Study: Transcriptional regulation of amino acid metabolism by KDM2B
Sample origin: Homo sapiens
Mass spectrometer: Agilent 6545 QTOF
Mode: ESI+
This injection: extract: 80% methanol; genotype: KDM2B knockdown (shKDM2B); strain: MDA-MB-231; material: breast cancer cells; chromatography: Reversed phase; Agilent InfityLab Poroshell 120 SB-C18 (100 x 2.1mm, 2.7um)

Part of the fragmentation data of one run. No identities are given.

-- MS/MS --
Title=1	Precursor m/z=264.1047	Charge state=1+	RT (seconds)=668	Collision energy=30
229.1442=369
219.1008=609
198.8318=320
191.9302=320
191.1082=430
177.1264=1000
175.1115=527
169.0868=717
165.1268=872
149.0593=642
128.0527=739
123.0815=661
107.0858=516
83.0861=374
58.0659=905
57.0708=400

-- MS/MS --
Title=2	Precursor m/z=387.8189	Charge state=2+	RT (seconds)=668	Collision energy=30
662.4991=54
635.4924=204
524.3753=72
523.3741=257
496.3607=65
384.2386=141
222.0775=43
177.1108=44
169.0868=50
141.1464=94
140.1438=1000
133.0864=133
89.0602=172
70.0940=48
58.0659=895
57.0708=193

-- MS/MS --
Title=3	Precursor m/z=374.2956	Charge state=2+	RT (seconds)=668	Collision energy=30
609.4533=49
608.4420=177
496.3311=122
469.3154=87
141.1469=64
140.1437=1000
123.0802=46
88.0761=61
58.0659=875
57.0708=82

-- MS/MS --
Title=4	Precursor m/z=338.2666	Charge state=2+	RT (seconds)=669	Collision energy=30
537.4027=81
536.3892=257
397.2525=117
293.1837=104
282.1901=40
281.6872=60
141.1469=68
140.1438=992
123.1178=55
58.0659=1000
57.0708=85

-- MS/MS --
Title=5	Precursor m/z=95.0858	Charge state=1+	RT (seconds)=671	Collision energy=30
95.0861=1000
70.9772=227
67.0552=770
60.0442=102
55.0551=162

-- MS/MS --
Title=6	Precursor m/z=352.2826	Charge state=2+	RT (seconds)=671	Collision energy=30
565.4306=75
564.4236=279
452.3004=71
425.2909=171
141.1469=70
140.1438=1000
58.0659=969
57.0708=45

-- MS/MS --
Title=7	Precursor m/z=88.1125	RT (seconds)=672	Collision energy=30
72.9987=120
70.0661=1000

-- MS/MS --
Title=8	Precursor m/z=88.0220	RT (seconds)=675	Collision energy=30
72.9986=107
70.0661=1000
69.0706=70
56.0505=58

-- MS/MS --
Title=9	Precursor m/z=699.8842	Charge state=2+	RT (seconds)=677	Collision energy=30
974.5182=64
756.4058=57
630.3234=65
576.8329=58
512.2665=93
429.2698=62
425.2408=66
397.2449=60
312.1555=550
268.1681=69
219.1343=207
216.1352=61
201.1250=92
197.1277=272
183.1494=95
173.1284=114
170.1364=73
169.1348=1000
159.0908=127
132.1017=94
130.0662=78
129.1023=90

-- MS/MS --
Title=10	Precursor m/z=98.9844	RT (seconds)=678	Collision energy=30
98.9844=1000
83.0861=12
80.9745=11
71.9570=11
71.0498=11
70.0661=5
55.0551=10

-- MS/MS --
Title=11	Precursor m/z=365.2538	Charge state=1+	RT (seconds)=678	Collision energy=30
321.1977=97
320.1953=1000
140.1437=87
58.0660=143

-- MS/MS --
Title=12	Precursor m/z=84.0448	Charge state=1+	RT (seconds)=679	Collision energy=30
84.0453=1000
56.0502=195
55.0551=164
53.0394=9
